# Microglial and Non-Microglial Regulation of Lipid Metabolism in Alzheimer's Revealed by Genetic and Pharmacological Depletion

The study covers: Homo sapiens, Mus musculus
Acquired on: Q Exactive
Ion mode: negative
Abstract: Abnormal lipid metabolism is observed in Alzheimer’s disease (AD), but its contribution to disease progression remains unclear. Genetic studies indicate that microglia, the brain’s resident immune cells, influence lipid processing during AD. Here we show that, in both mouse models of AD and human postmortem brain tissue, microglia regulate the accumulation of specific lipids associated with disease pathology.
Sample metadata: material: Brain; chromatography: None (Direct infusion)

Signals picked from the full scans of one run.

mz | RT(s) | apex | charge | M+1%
880.606 | 72 | 3.5e4 | - | -
765.536 | 72 | 3.3e4 | - | -
776.495 | 72 | 2.9e4 | - | -
814.719 | 72 | 2.9e4 | - | -
783.567 | 72 | 2.8e4 | - | -
851.609 | 72 | 2.7e4 | - | -
654.556 | 72 | 2.7e4 | - | -
815.515 | 72 | 2.6e4 | - | -
810.596 | 72 | 2.5e4 | - | -
849.593 | 72 | 2.4e4 | - | -
819.609 | 72 | 2.4e4 | - | -
904.594 | 72 | 2.4e4 | - | -
791.596 | 72 | 2.4e4 | - | -
684.603 | 72 | 2.3e4 | - | -
822.460 | 72 | 2.1e4 | - | -
818.578 | 72 | 2.1e4 | - | -
559.406 | 72 | 2.0e4 | - | -
605.470 | 72 | 1.8e4 | - | -
659.547 | 72 | 1.2e4 | - | -
795.529 | 73 | 3.3e4 | - | -
768.455 | 75 | 2.2e4 | - | -
504.954 | 75 | 2.2e4 | - | -
919.595 | 75 | 2.0e4 | - | -
788.940 | 75 | 1.9e4 | - | -
702.467 | 75 | 1.9e4 | - | -
852.934 | 75 | 1.8e4 | - | -
822.558 | 75 | 5.1e4 | - | -
808.927 | 76 | 2.2e4 | - | -
655.504 | 77 | 4.2e4 | - | -
824.528 | 77 | 3.1e4 | - | -
818.605 | 77 | 2.8e4 | - | -
795.593 | 77 | 2.8e4 | - | -
893.617 | 77 | 2.7e4 | - | -
955.926 | 77 | 2.5e4 | - | -
868.539 | 77 | 2.3e4 | - | -
873.593 | 77 | 2.1e4 | - | -
877.668 | 77 | 2.1e4 | - | -
826.348 | 77 | 2.0e4 | - | -
866.499 | 77 | 2.3e4 | - | -
926.928 | 80 | 2.5e4 | - | -
783.568 | 80 | 2.4e4 | - | -
833.501 | 80 | 2.3e4 | - | -
590.497 | 80 | 2.3e4 | - | -
888.932 | 80 | 2.2e4 | - | -
715.563 | 80 | 2.0e4 | - | -
879.496 | 80 | 1.7e4 | - | -
822.537 | 80 | 4.4e4 | - | -
704.941 | 80 | 3.1e4 | - | -
903.520 | 80 | 2.5e4 | - | -
847.501 | 80 | 2.5e4 | - | -
872.515 | 80 | 1.9e4 | - | -
628.379 | 81 | 1.8e4 | - | -
911.462 | 82 | 2.0e4 | - | -
880.607 | 83 | 3.2e4 | - | -
856.496 | 83 | 3.2e4 | - | -
718.533 | 83 | 3.1e4 | - | -
599.317 | 83 | 2.4e4 | - | -
904.594 | 83 | 2.4e4 | - | -
875.489 | 83 | 2.3e4 | - | -
822.537 | 84 | 4.9e4 | - | -
781.556 | 84 | 4.9e4 | - | -
765.536 | 84 | 4.7e4 | - | -
746.556 | 84 | 4.0e4 | - | -
791.596 | 84 | 3.6e4 | - | -
849.593 | 84 | 3.5e4 | - | -
689.482 | 84 | 3.5e4 | - | -
626.948 | 84 | 2.9e4 | - | -
851.523 | 84 | 2.7e4 | - | -
824.351 | 84 | 2.5e4 | - | -
609.946 | 85 | 5.2e4 | - | -
606.886 | 85 | 4.6e4 | - | -
895.577 | 85 | 3.5e4 | - | -
872.634 | 85 | 3.1e4 | - | -
904.512 | 85 | 2.9e4 | - | -
778.533 | 85 | 2.7e4 | - | -
795.592 | 85 | 2.7e4 | - | -
842.929 | 85 | 4.8e4 | - | -
526.954 | 85 | 4.8e4 | - | -
769.499 | 85 | 4.2e4 | - | -
910.548 | 85 | 3.4e4 | - | -
838.536 | 85 | 2.6e4 | - | -
546.311 | 86 | 4.8e4 | - | -
975.916 | 86 | 4.4e4 | - | -
747.432 | 86 | 3.9e4 | - | -
772.581 | 86 | 3.7e4 | - | -
952.928 | 86 | 3.6e4 | - | -
819.571 | 86 | 3.0e4 | - | -
919.596 | 86 | 3.0e4 | - | -
843.590 | 86 | 2.9e4 | - | -
758.566 | 86 | 2.7e4 | - | -
820.538 | 86 | 2.9e4 | - | -
818.578 | 86 | 2.8e4 | - | -
833.517 | 87 | 3.2e4 | - | -
876.582 | 87 | 5.1e4 | - | -
656.572 | 87 | 4.9e4 | - | -
788.939 | 87 | 4.6e4 | - | -
770.932 | 87 | 4.5e4 | - | -
532.295 | 87 | 4.1e4 | - | -
709.940 | 87 | 4.1e4 | - | -
814.719 | 87 | 3.9e4 | - | -
856.515 | 87 | 3.8e4 | - | -
807.674 | 87 | 3.6e4 | - | -
847.502 | 87 | 3.6e4 | - | -
884.469 | 87 | 3.4e4 | - | -
753.559 | 87 | 3.4e4 | - | -
531.302 | 87 | 3.4e4 | - | -
672.877 | 87 | 3.3e4 | - | -
741.500 | 87 | 3.1e4 | - | -
776.495 | 87 | 2.9e4 | - | -
819.610 | 87 | 2.9e4 | - | -
754.548 | 87 | 2.7e4 | - | -
795.530 | 90 | 4.2e4 | - | -
599.316 | 90 | 2.7e4 | - | -
890.680 | 90 | 2.2e4 | - | -
724.429 | 91 | 3.0e4 | - | -
861.545 | 91 | 1.9e4 | - | -
702.467 | 91 | 2.8e4 | - | -
793.554 | 92 | 4.4e4 | - | -
588.473 | 92 | 2.0e4 | - | -
754.494 | 92 | 3.6e4 | - | -
916.506 | 92 | 3.1e4 | - | -
900.482 | 92 | 3.1e4 | - | -
934.938 | 92 | 2.5e4 | - | -
689.482 | 92 | 2.5e4 | - | -
888.931 | 92 | 2.2e4 | - | -
838.536 | 94 | 3.2e4 | - | -
832.539 | 94 | 4.9e4 | - | -
501.963 | 94 | 3.5e4 | - | -
856.497 | 94 | 2.6e4 | - | -
852.524 | 94 | 2.3e4 | - | -
576.951 | 95 | 4.1e4 | - | -
866.499 | 95 | 3.1e4 | - | -
759.936 | 95 | 3.0e4 | - | -
651.472 | 95 | 2.9e4 | - | -
890.679 | 95 | 2.6e4 | - | -
842.586 | 96 | 4.6e4 | - | -
746.557 | 96 | 3.4e4 | - | -
818.578 | 96 | 3.4e4 | - | -
758.566 | 96 | 3.4e4 | - | -
845.606 | 96 | 3.2e4 | - | -
654.556 | 96 | 3.0e4 | - | -
830.624 | 96 | 3.0e4 | - | -
626.525 | 96 | 2.9e4 | - | -
783.529 | 96 | 2.8e4 | - | -
527.444 | 96 | 2.5e4 | - | -
830.482 | 96 | 5.2e4 | - | -
946.577 | 96 | 5.0e4 | - | -
875.924 | 96 | 4.9e4 | 1 | 54
688.946 | 96 | 4.9e4 | - | -
800.562 | 96 | 4.5e4 | - | -
632.445 | 96 | 4.5e4 | - | -
833.501 | 96 | 4.4e4 | - | -
820.539 | 96 | 4.3e4 | - | -
524.296 | 96 | 4.2e4 | - | -
776.495 | 96 | 4.2e4 | - | -
675.938 | 96 | 4.1e4 | - | -
672.877 | 96 | 4.0e4 | - | -
655.504 | 96 | 4.0e4 | - | -
783.567 | 96 | 4.0e4 | - | -
809.933 | 96 | 3.9e4 | - | -
606.886 | 96 | 3.9e4 | - | -
544.369 | 96 | 3.9e4 | - | -
751.425 | 96 | 3.8e4 | - | -
715.565 | 96 | 3.7e4 | - | -
754.549 | 96 | 3.6e4 | - | -
641.525 | 96 | 3.6e4 | - | -
702.541 | 96 | 3.4e4 | - | -
810.596 | 96 | 3.3e4 | - | -
568.264 | 96 | 3.2e4 | - | -
919.596 | 96 | 2.9e4 | - | -
851.609 | 97 | 3.4e4 | - | -
941.800 | 97 | 2.6e4 | - | -
919.596 | 100 | 3.0e4 | - | -
746.408 | 102 | 4.3e4 | - | -
545.318 | 102 | 3.9e4 | - | -
780.408 | 102 | 3.7e4 | - | -
903.520 | 102 | 3.6e4 | - | -
900.481 | 102 | 3.5e4 | - | -
844.483 | 102 | 3.5e4 | - | -
877.668 | 102 | 3.2e4 | - | -
826.348 | 102 | 3.1e4 | - | -
859.520 | 102 | 5.0e4 | - | -
856.533 | 102 | 4.8e4 | - | -
859.622 | 102 | 4.7e4 | - | -
976.924 | 102 | 4.7e4 | - | -
504.954 | 102 | 4.6e4 | - | -
830.624 | 102 | 4.5e4 | - | -
851.608 | 102 | 4.5e4 | - | -
821.465 | 102 | 4.4e4 | 1 | 58
785.486 | 102 | 4.0e4 | - | -
685.587 | 102 | 4.0e4 | - | -
833.517 | 102 | 3.9e4 | - | -
870.618 | 102 | 3.3e4 | - | -
726.942 | 102 | 3.1e4 | - | -
824.350 | 103 | 3.2e4 | - | -
850.567 | 104 | 4.8e4 | - | -
531.302 | 104 | 4.1e4 | - | -
818.578 | 104 | 4.0e4 | - | -
759.936 | 104 | 3.9e4 | - | -
715.564 | 104 | 3.3e4 | - | -
838.536 | 104 | 3.1e4 | - | -
875.488 | 104 | 3.0e4 | - | -
793.552 | 105 | 4.7e4 | - | -
681.500 | 105 | 3.8e4 | - | -
568.265 | 105 | 3.5e4 | - | -
834.575 | 105 | 3.3e4 | - | -
866.515 | 105 | 2.8e4 | - | -
889.668 | 105 | 3.0e4 | - | -
684.603 | 105 | 1.9e4 | - | -
851.608 | 107 | 3.4e4 | - | -
685.587 | 107 | 3.2e4 | - | -
820.639 | 107 | 3.2e4 | - | -
987.915 | 107 | 4.5e4 | - | -
702.541 | 108 | 4.6e4 | - | -
852.934 | 108 | 4.5e4 | - | -
662.535 | 108 | 4.4e4 | - | -
604.513 | 108 | 3.8e4 | - | -
824.527 | 108 | 3.6e4 | - | -
718.523 | 109 | 4.9e4 | - | -
877.622 | 109 | 4.6e4 | - | -
880.605 | 109 | 3.6e4 | - | -
876.482 | 109 | 4.3e4 | - | -
655.504 | 109 | 3.6e4 | - | -
579.445 | 109 | 3.6e4 | - | -
728.458 | 109 | 3.3e4 | - | -
730.561 | 109 | 3.3e4 | - | -
910.548 | 110 | 4.9e4 | - | -
876.525 | 110 | 4.8e4 | - | -
506.322 | 110 | 4.7e4 | - | -
950.441 | 110 | 4.6e4 | - | -
810.596 | 110 | 4.6e4 | - | -
800.562 | 110 | 4.4e4 | - | -
919.596 | 110 | 4.4e4 | - | -
846.478 | 110 | 4.4e4 | - | -
531.302 | 110 | 4.3e4 | - | -
818.578 | 110 | 4.3e4 | - | -
834.575 | 110 | 4.3e4 | - | -
785.486 | 110 | 4.1e4 | - | -
770.565 | 110 | 4.1e4 | - | -
822.478 | 110 | 4.0e4 | - | -
845.606 | 110 | 3.9e4 | - | -
875.489 | 110 | 3.7e4 | - | -
845.543 | 110 | 3.5e4 | - | -
590.497 | 110 | 3.4e4 | - | -
955.926 | 111 | 5.2e4 | - | -
861.593 | 111 | 4.9e4 | - | -
504.954 | 111 | 4.3e4 | - | -
856.513 | 111 | 4.2e4 | - | -
889.668 | 111 | 2.7e4 | - | -
874.649 | 111 | 2.6e4 | - | -
780.582 | 111 | 2.5e4 | - | -
759.469 | 111 | 2.6e4 | - | -
746.408 | 112 | 3.9e4 | - | -
806.499 | 113 | 4.2e4 | - | -
545.318 | 113 | 3.9e4 | - | -
833.519 | 113 | 3.8e4 | - | -
879.496 | 113 | 3.3e4 | - | -
843.626 | 116 | 5.0e4 | - | -
830.624 | 116 | 4.5e4 | - | -
809.562 | 116 | 4.2e4 | - | -
824.350 | 116 | 3.8e4 | - | -
832.540 | 117 | 4.9e4 | - | -
820.539 | 117 | 4.6e4 | - | -
778.533 | 117 | 4.6e4 | - | -
689.482 | 117 | 4.5e4 | - | -
758.931 | 117 | 4.2e4 | - | -
501.963 | 117 | 4.1e4 | - | -
769.498 | 117 | 3.9e4 | - | -
903.520 | 117 | 3.8e4 | - | -
851.609 | 117 | 3.7e4 | - | -
776.938 | 117 | 3.6e4 | - | -
807.675 | 117 | 3.5e4 | - | -
724.429 | 117 | 4.5e4 | - | -
568.265 | 117 | 3.8e4 | - | -
652.949 | 118 | 5.3e4 | - | -
643.444 | 118 | 4.5e4 | - | -
879.497 | 118 | 4.5e4 | - | -
858.550 | 118 | 4.2e4 | - | -
838.536 | 118 | 3.7e4 | - | -
831.485 | 118 | 3.5e4 | - | -
845.542 | 118 | 3.5e4 | - | -
856.514 | 118 | 4.7e4 | - | -
506.322 | 119 | 4.7e4 | - | -
754.548 | 119 | 3.7e4 | - | -
845.605 | 119 | 3.6e4 | - | -
815.515 | 120 | 3.5e4 | - | -
846.478 | 120 | 3.4e4 | - | -
955.927 | 121 | 5.1e4 | - | -
625.940 | 121 | 5.1e4 | - | -
509.373 | 121 | 5.0e4 | - | -
850.567 | 121 | 4.8e4 | - | -
628.379 | 121 | 4.6e4 | - | -
906.592 | 121 | 4.4e4 | - | -
823.540 | 121 | 4.3e4 | - | -
656.572 | 121 | 4.2e4 | - | -
670.939 | 121 | 4.2e4 | - | -
809.933 | 122 | 5.1e4 | - | -
538.956 | 122 | 5.0e4 | - | -
604.513 | 122 | 5.0e4 | - | -
783.568 | 122 | 4.9e4 | - | -
852.934 | 122 | 4.7e4 | - | -
856.496 | 122 | 4.6e4 | - | -
923.608 | 122 | 4.3e4 | - | -
746.408 | 122 | 4.1e4 | - | -
856.533 | 122 | 4.0e4 | - | -
788.940 | 122 | 4.7e4 | - | -
838.537 | 123 | 3.7e4 | - | -
832.540 | 126 | 3.3e4 | - | -
681.500 | 127 | 4.8e4 | - | -
760.483 | 127 | 4.8e4 | - | -
807.674 | 127 | 4.2e4 | - | -
845.606 | 127 | 3.9e4 | - | -
753.560 | 127 | 3.7e4 | - | -
702.541 | 128 | 5.0e4 | - | -
900.482 | 128 | 4.2e4 | - | -
877.622 | 128 | 5.0e4 | - | -
783.528 | 128 | 4.5e4 | - | -
830.624 | 128 | 4.4e4 | - | -
849.594 | 128 | 4.4e4 | - | -
945.500 | 128 | 3.7e4 | - | -
873.593 | 128 | 3.7e4 | - | -
872.634 | 129 | 4.8e4 | - | -
504.954 | 130 | 5.0e4 | - | -
632.445 | 130 | 4.9e4 | - | -
888.931 | 130 | 5.1e4 | - | -
851.608 | 130 | 5.0e4 | - | -
824.351 | 130 | 4.9e4 | - | -
953.835 | 130 | 4.8e4 | - | -
858.550 | 130 | 4.8e4 | - | -
880.607 | 130 | 4.7e4 | - | -
818.579 | 130 | 4.5e4 | - | -
918.926 | 130 | 4.4e4 | - | -
845.542 | 130 | 4.4e4 | - | -
760.944 | 130 | 4.2e4 | - | -
833.502 | 131 | 4.5e4 | - | -
890.680 | 131 | 3.7e4 | - | -
754.512 | 131 | 4.9e4 | - | -
659.517 | 131 | 4.7e4 | - | -
500.252 | 131 | 3.4e4 | - | -
568.265 | 132 | 4.6e4 | - | -
903.520 | 132 | 4.4e4 | - | -
560.400 | 132 | 5.0e4 | - | -
861.545 | 132 | 4.8e4 | - | -
685.588 | 132 | 4.2e4 | - | -
579.445 | 133 | 5.2e4 | - | -
887.843 | 134 | 5.2e4 | - | -
819.571 | 134 | 4.7e4 | - | -
802.493 | 134 | 4.5e4 | - | -
923.608 | 134 | 4.5e4 | - | -
590.497 | 134 | 4.4e4 | - | -
847.502 | 134 | 4.4e4 | - | -
739.390 | 136 | 3.9e4 | - | -
991.913 | 137 | 4.7e4 | - | -
783.568 | 137 | 4.6e4 | - | -
856.496 | 137 | 4.5e4 | - | -
830.624 | 137 | 4.4e4 | - | -
950.441 | 137 | 3.3e4 | - | -
604.476 | 137 | 3.1e4 | - | -
859.622 | 137 | 5.1e4 | - | -
880.607 | 137 | 4.1e4 | - | -
845.543 | 137 | 4.1e4 | - | -
758.932 | 137 | 4.0e4 | - | -
823.540 | 137 | 3.1e4 | - | -
567.443 | 138 | 4.4e4 | - | -
741.500 | 138 | 4.0e4 | - | -
873.593 | 138 | 3.4e4 | - | -
746.556 | 138 | 4.7e4 | - | -
724.429 | 139 | 4.1e4 | - | -
919.596 | 139 | 3.8e4 | - | -
770.565 | 140 | 4.4e4 | - | -
533.234 | 140 | 2.7e4 | - | -
656.572 | 144 | 5.0e4 | - | -
866.501 | 144 | 5.0e4 | - | -
858.550 | 144 | 4.6e4 | - | -
852.523 | 144 | 4.6e4 | - | -
875.488 | 144 | 4.4e4 | - | -
893.616 | 144 | 4.3e4 | - | -
846.478 | 144 | 4.2e4 | - | -
851.609 | 144 | 4.1e4 | - | -
900.481 | 144 | 4.0e4 | - | -
824.527 | 144 | 4.4e4 | - | -
834.575 | 144 | 4.2e4 | - | -
785.486 | 144 | 3.9e4 | - | -
641.525 | 144 | 3.0e4 | - | -
806.500 | 145 | 4.8e4 | - | -
988.924 | 145 | 4.5e4 | - | -
809.933 | 145 | 4.3e4 | - | -
856.514 | 145 | 3.9e4 | - | -
887.844 | 145 | 3.1e4 | - | -
732.550 | 145 | 4.9e4 | - | -
820.538 | 145 | 3.7e4 | - | -
793.434 | 145 | 3.6e4 | - | -
950.441 | 145 | 3.1e4 | - | -
833.517 | 147 | 3.6e4 | - | -
741.938 | 148 | 3.6e4 | - | -
852.934 | 149 | 4.1e4 | - | -
846.477 | 149 | 3.8e4 | - | -
680.571 | 151 | 4.1e4 | - | -
632.445 | 151 | 5.2e4 | - | -
855.933 | 151 | 5.0e4 | - | -
